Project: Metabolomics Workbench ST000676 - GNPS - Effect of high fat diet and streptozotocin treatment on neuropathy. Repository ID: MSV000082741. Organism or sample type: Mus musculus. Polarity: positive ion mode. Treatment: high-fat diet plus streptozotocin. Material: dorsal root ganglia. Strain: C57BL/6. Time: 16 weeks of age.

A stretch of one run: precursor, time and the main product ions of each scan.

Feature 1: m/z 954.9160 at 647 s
mz = [564.6428, 605.5518, 607.5713, 627.5358, 633.5833, 653.5482, 655.5625, 937.8177]
intensity = [100, 6, 2, 3, 9, 11, 5, 9]

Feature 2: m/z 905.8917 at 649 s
mz = [577.5193, 578.5223, 603.5334, 604.5373, 605.5485, 606.5518, 607.5677, 608.5682, 632.5697, 888.8087]
intensity = [7, 11, 60, 83, 73, 100, 9, 17, 14, 12]

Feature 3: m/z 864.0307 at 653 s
mz = [563.5411, 564.5379, 577.5244, 578.5217, 589.5576, 590.5552, 592.5675, 604.5415, 618.5829, 846.8035]
intensity = [40, 100, 11, 19, 36, 90, 4, 8, 3, 23]

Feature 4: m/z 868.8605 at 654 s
mz = [579.5345, 580.5378, 581.5403, 590.6594]
intensity = [38, 96, 100, 6]

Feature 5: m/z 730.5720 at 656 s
mz = [294.3140, 339.2872, 392.2907, 589.5601, 712.5526, 730.5698]
intensity = [2, 57, 24, 2, 3, 100]

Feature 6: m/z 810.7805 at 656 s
mz = [184.0704, 264.2699, 537.5253, 551.5070, 630.6093, 751.5051, 751.5358, 792.6646, 792.6912, 810.7739]
intensity = [31, 50, 100, 23, 76, 26, 26, 38, 24, 90]

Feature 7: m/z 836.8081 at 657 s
mz = [537.5197, 551.4902, 563.5369, 565.5474, 577.5152, 591.5662, 651.5262, 777.5881, 819.7733, 836.8002]
intensity = [39, 3, 100, 19, 11, 11, 3, 6, 17, 67]

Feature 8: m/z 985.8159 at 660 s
mz = [593.6714, 594.6779, 595.6799, 603.5385, 658.5921, 685.6068, 686.6155, 688.6271, 968.8712, 985.8125]
intensity = [17, 28, 17, 7, 7, 12, 33, 7, 11, 100]

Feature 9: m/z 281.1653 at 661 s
mz = [121.0290, 122.0321, 123.0347, 149.0231, 150.0260, 151.0284, 205.0830, 206.0894, 207.0918, 281.1655]
intensity = [4, 4, 3, 63, 80, 100, 4, 9, 17, 23]

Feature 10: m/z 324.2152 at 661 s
mz = [149.0220, 158.9848, 181.0972, 205.0802, 205.0921, 279.1627, 279.2158, 282.9630, 324.2177]
intensity = [69, 12, 16, 9, 13, 71, 15, 10, 100]

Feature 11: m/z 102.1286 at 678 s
mz = [57.0736, 58.0679, 60.0474, 60.0837, 72.0833, 74.0985, 84.0833, 102.1285]
intensity = [3, 11, 53, 30, 2, 7, 1, 100]

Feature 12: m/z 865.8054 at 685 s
mz = [592.5178, 592.5562, 724.5047, 783.5743, 787.5943, 805.5743, 805.6165, 807.5767, 848.8649, 865.7997]
intensity = [1, 1, 1, 2, 1, 2, 2, 1, 1, 100]
